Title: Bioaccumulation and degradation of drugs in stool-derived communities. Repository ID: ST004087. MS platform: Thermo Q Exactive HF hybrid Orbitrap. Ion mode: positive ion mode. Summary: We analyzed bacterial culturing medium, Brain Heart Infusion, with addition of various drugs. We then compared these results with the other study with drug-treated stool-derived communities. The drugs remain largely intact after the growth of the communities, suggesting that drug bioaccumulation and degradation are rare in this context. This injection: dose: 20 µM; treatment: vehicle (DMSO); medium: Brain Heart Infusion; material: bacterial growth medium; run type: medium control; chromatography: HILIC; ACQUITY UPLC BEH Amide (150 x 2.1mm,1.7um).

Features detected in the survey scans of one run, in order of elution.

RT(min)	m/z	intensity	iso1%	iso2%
2.95	265.239	6.1e5	-	-
2.95	533.294	4.9e5	-	-
2.95	97.040	3.6e5	-	-
2.95	158.092	3.6e6	-	-
2.95	257.197	2.0e6	-	-
2.95	400.230	1.5e6	-	-
2.95	675.330	1.4e6	-	-
2.95	252.134	1.2e6	-	-
2.95	181.157	8.6e5	-	-
2.95	574.806	7.1e5	-	-
2.95	597.306	3.5e5	-	-
2.96	457.277	2.4e6	26	-
2.96	336.140	1.7e6	-	-
2.96	322.708	1.6e6	-	-
2.96	582.302	1.2e6	106	-
2.96	112.087	1.1e6	-	-
2.96	174.135	1.1e6	-	-
2.96	696.340	8.8e5	-	-
2.96	174.471	8.4e5	-	-
2.96	388.230	7.9e5	-	-
2.96	275.179	7.4e5	-	-
2.96	241.130	6.9e5	-	-
2.96	517.274	6.3e5	-	-
2.96	315.713	6.1e5	-	-
2.96	197.101	5.1e5	-	-
2.96	475.288	4.9e5	-	-
2.96	633.345	4.8e5	-	-
2.97	138.137	2.9e6	-	-
2.97	263.087	2.2e6	-	-
2.97	577.247	2.1e6	-	-
2.97	360.224	1.9e6	-	-
2.97	371.663	1.1e6	-	-
2.97	146.614	1.1e6	-	-
2.97	131.083	1.1e6	-	-
2.97	147.614	1.0e6	-	-
2.97	315.203	1.0e6	-	-
2.97	431.261	7.0e5	-	-
2.97	92.131	6.7e5	-	-
2.97	427.230	5.6e5	-	-
2.97	734.872	5.3e5	-	-
2.97	207.627	5.2e5	-	-
2.97	335.156	4.8e5	-	-
2.97	398.240	4.5e5	-	-
2.97	460.252	3.7e5	-	-
2.97	345.213	3.7e5	-	-
2.97	396.237	3.3e6	36	-
2.97	293.218	3.1e6	-	-
2.97	490.215	3.0e6	23	-
2.97	372.224	2.7e6	-	-
2.97	317.193	2.3e6	-	-
2.97	313.187	1.5e6	-	-
2.97	101.108	1.1e6	-	-
2.97	112.076	1.1e6	-	-
2.97	384.187	1.0e6	-	-
2.97	258.187	9.6e5	-	-
2.97	611.304	9.5e5	73	-
2.97	191.066	9.5e5	-	-
2.97	102.092	7.6e5	-	-
2.97	111.092	5.2e5	-	-
2.97	154.157	5.1e5	-	-
2.97	113.071	4.9e5	-	-
2.98	430.241	3.5e6	24	-
2.98	289.187	3.3e6	-	-
2.98	247.658	3.1e6	-	-
2.98	257.234	3.0e6	-	-
2.98	494.309	2.7e6	26	-
2.98	70.066	1.3e6	-	-
2.98	669.351	9.4e5	98	-
2.98	301.187	6.1e5	-	-
2.98	61.538	5.1e5	-	-
2.98	405.234	4.8e5	-	-
2.98	201.123	4.7e5	-	-
2.98	417.245	4.3e5	-	-
2.98	391.201	2.1e6	27	-
2.98	231.623	1.4e6	-	-
2.98	347.204	1.3e6	-	-
2.98	257.179	1.3e6	-	-
2.98	533.275	1.2e6	-	-
2.98	493.177	1.1e6	-	-
2.98	346.208	1.0e6	-	-
2.98	411.217	9.6e5	-	-
2.98	402.234	8.5e5	-	-
2.98	219.147	6.3e5	-	-
2.98	390.235	6.1e5	-	-
2.98	129.120	6.0e5	-	-
2.98	461.272	6.0e5	-	-
2.98	329.193	5.2e5	-	-
2.98	298.182	5.1e5	-	-
2.98	82.066	4.9e5	-	-
2.98	120.607	4.8e5	-	-
2.98	425.262	4.7e5	-	-
2.98	215.088	4.2e5	-	-
2.98	99.092	4.0e5	-	-
2.98	184.986	3.9e5	-	-
2.99	321.140	3.1e6	-	-
2.99	213.098	2.9e6	-	-
2.99	257.124	2.4e6	-	-
2.99	391.146	2.2e6	-	-
2.99	262.103	1.7e6	-	-
2.99	285.119	1.5e6	-	-
2.99	260.053	1.2e6	-	-
2.99	657.328	1.1e6	68	-
2.99	447.257	9.9e5	-	-
2.99	477.751	7.4e5	-	-
2.99	64.033	6.4e5	-	-
2.99	213.135	5.4e5	-	-
2.99	344.721	4.9e5	-	-
2.99	127.087	4.1e5	-	-
2.99	331.198	4.0e5	-	-
2.99	406.218	3.9e5	-	-
3.00	319.198	2.5e6	15	-
3.00	375.199	1.4e6	-	-
3.00	219.134	1.3e6	-	-
3.00	522.764	1.2e6	70	-
3.00	416.225	1.2e6	-	-
3.00	314.146	1.2e6	-	-
3.00	416.298	1.1e6	25	-
3.00	249.072	8.1e5	-	-
3.00	695.342	7.9e5	-	-
3.00	534.252	7.4e5	-	-
3.00	267.157	5.8e5	-	-
3.00	225.645	5.8e5	-	-
3.00	549.247	5.2e5	-	-
3.00	406.157	5.1e5	-	-
3.00	80.050	4.4e5	-	-
3.00	311.687	4.0e5	-	-
3.00	588.293	3.7e5	-	-
3.00	318.177	3.4e5	-	-
3.01	208.653	3.3e6	21	-
3.01	347.193	3.3e6	-	-
3.01	266.179	2.5e6	27	-
3.01	251.167	1.9e6	-	-
3.01	222.656	1.9e6	-	-
3.01	319.161	1.8e6	-	-
3.01	318.130	1.7e6	-	-
3.01	294.148	1.6e6	-	-
3.01	473.273	1.3e6	19	-
3.01	489.267	1.1e6	37	-
3.01	221.077	1.0e6	-	-
3.01	662.317	1.0e6	114	-
3.01	523.753	9.8e5	71	-
3.01	578.796	9.7e5	58	-
3.01	230.168	7.3e5	-	-
3.01	360.199	7.2e5	-	-
3.01	376.146	7.0e5	-	-
3.01	322.154	6.9e5	-	-
3.01	291.174	5.9e5	-	-
3.01	405.745	4.9e5	-	-
3.01	429.246	4.7e5	-	-
3.01	256.645	3.6e5	-	-
3.01	548.293	3.1e5	-	-
3.01	270.120	3.5e6	9	-
3.01	333.188	2.1e6	-	-
3.01	388.292	1.7e6	16	-
3.01	194.650	1.4e6	25	-
3.01	163.108	1.1e6	-	-
3.01	349.207	7.2e5	-	-
3.01	405.210	6.3e5	-	-
3.01	244.172	6.3e5	-	-
3.01	418.229	6.2e5	-	-
3.01	459.257	5.2e5	-	-
3.01	226.082	5.0e5	-	-
3.01	323.200	5.0e5	-	-
3.01	287.244	4.9e5	-	-
3.01	445.313	4.7e5	-	-
3.01	448.239	4.6e5	-	-
3.01	457.775	4.4e5	-	-
3.01	306.166	4.3e5	-	-
3.01	342.141	3.9e5	-	-
3.01	459.329	3.8e5	-	-
3.02	327.682	4.4e6	33	-
3.02	507.266	4.4e6	57	-
3.02	377.130	3.4e6	15	-
3.02	361.183	1.6e6	-	-
3.02	649.819	1.5e6	64	-
3.02	338.513	1.5e6	65	-
3.02	215.648	1.0e6	21	-
3.02	237.176	7.5e5	-	-
3.02	654.357	7.2e5	-	-
3.02	409.734	6.8e5	-	-
3.02	374.215	6.4e5	-	-
3.02	279.677	5.0e5	-	-
3.02	489.225	4.2e5	-	-
3.02	418.205	4.0e5	-	-
3.02	434.237	3.5e5	-	-
3.02	327.221	3.1e5	-	-
3.03	205.118	1.3e6	-	-
3.03	467.741	1.2e6	57	-
3.03	271.104	1.2e6	-	-
3.03	277.151	1.1e6	-	-
3.03	377.203	8.2e5	-	-
3.03	473.345	7.8e5	-	-
3.03	414.217	7.7e5	-	-
3.03	244.124	5.8e5	-	-
3.03	287.673	5.6e5	-	-
3.03	618.309	5.4e5	-	-
3.03	287.177	5.3e5	60	-
3.03	408.209	4.6e5	-	-
3.03	525.316	4.4e5	-	-
3.03	315.688	4.3e5	-	-
